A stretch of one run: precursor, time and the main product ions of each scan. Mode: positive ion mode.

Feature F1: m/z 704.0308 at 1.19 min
84.077  9
371.971  7
388.875  7
448.855  5
495.727  7
507.822  8
523.117  12
536.842  7
551.951  7
555.950  5
579.917  8
582.002  12
602.035  16
622.021  13
630.230  11
644.009  100
645.013  6
648.520  6
657.966  5
677.984  5

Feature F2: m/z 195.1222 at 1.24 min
77.037  13
84.961  7
98.061  8
107.049  18
108.053  7
128.025  10
128.976  7
135.043  100
135.092  5
136.045  9
138.072  7
138.901  8
141.972  6
155.083  7
156.960  5
162.912  6
168.009  9
168.926  9
174.971  12
178.947  7
181.085  11

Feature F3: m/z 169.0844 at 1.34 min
78.999  9
84.959  100
85.961  12
88.953  10
89.041  8
98.986  6
102.969  12
116.972  5
139.123  9
140.950  9
143.992  6
157.040  8

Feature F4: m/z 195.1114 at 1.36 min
82.933  7
84.959  21
88.969  8
91.057  8
96.057  5
98.057  8
100.929  7
100.991  8
101.949  7
105.067  7
107.047  61
108.053  8
111.966  6
113.939  12
115.032  12
128.951  6
134.040  8
135.043  100
140.938  10
146.069  10
148.981  15
150.106  7
151.148  9
152.934  16
154.073  7
154.949  7
168.930  6
169.133  11
174.986  7
178.123  8

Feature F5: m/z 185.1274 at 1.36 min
84.944  6
84.959  16
88.951  5
97.968  100
97.989  6
98.964  5
100.929  10
102.948  6
102.973  10
106.067  11
107.948  5
109.069  8
110.939  4
112.956  17
113.966  44
115.978  8
116.973  6
118.940  12
131.973  11
136.956  9
139.005  6
141.958  11
142.961  4
145.004  6
159.966  12

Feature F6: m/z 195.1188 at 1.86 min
84.958  24
100.941  7
102.946  7
107.048  43
107.943  10
124.113  8
135.044  100
136.049  14
137.051  8
140.953  12
145.038  7
153.947  10
180.108  10
183.912  14
186.942  12

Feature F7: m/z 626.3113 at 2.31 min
478.993  3
540.003  4
541.008  7
622.029  10
623.033  100
624.035  25

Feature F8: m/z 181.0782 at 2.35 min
84.935  9
84.954  8
88.954  10
91.052  12
92.902  5
93.068  10
95.048  11
97.939  9
97.968  100
98.976  15
105.033  10
112.952  9
113.963  16
118.944  16
130.963  11
132.970  13
134.074  9
136.097  6
140.951  6
141.955  10
148.980  9
153.079  13
153.140  7
156.972  10
158.971  8
176.977  20

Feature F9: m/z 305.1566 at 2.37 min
84.081  12
120.041  5
129.104  8
138.992  8
146.973  5
156.890  9
174.899  12
181.094  7
185.021  5
198.943  6
203.027  5
209.040  6
216.975  4
224.073  4
224.937  7
225.899  6
230.924  4
235.929  8
238.904  3
240.871  6
242.883  5
250.052  5
253.883  7
256.945  6
262.101  5
265.035  8
280.945  6
285.106  5
305.157  100

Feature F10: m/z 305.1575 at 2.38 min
83.062  6
84.079  7
84.965  8
95.062  9
110.069  18
148.899  6
151.086  6
153.099  5
164.967  6
167.047  6
167.081  5
173.037  6
179.057  5
186.121  7
188.940  10
192.939  7
217.029  5
220.994  4
225.089  8
231.892  5
250.941  6
251.126  5
255.885  5
258.874  5
259.900  6
263.902  12
272.965  8
280.041  5
301.192  6
305.156  100

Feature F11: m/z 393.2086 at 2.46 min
84.042  8
84.959  5
115.958  4
129.102  10
162.063  5
188.112  9
206.923  7
212.917  10
213.120  7
213.978  7
226.101  5
240.131  7
247.938  7
250.759  5
257.061  6
264.143  9
267.075  7
270.976  6
271.100  6
274.764  8
280.896  8
285.086  6
287.014  10
289.338  5
292.862  8
299.973  7
304.131  6
308.349  8
310.995  7
311.890  7
312.967  4
317.998  12
331.115  9
334.095  9
345.212  6
393.209  100

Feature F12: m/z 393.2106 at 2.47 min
89.059  5
115.957  6
120.979  5
126.986  6
129.105  8
155.081  4
167.012  7
170.044  5
185.019  6
188.922  8
191.059  6
192.910  7
198.092  6
204.898  8
210.108  6
216.929  6
217.916  6
222.128  3
243.058  4
246.920  6
252.939  6
258.803  5
271.065  4
275.332  7
285.094  6
290.972  6
296.187  4
301.122  12
304.959  6
322.902  5
332.889  4
358.767  6
371.124  5
372.203  4
382.257  4
393.210  100

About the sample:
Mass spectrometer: maXis
Method: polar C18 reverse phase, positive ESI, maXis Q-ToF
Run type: blank
Data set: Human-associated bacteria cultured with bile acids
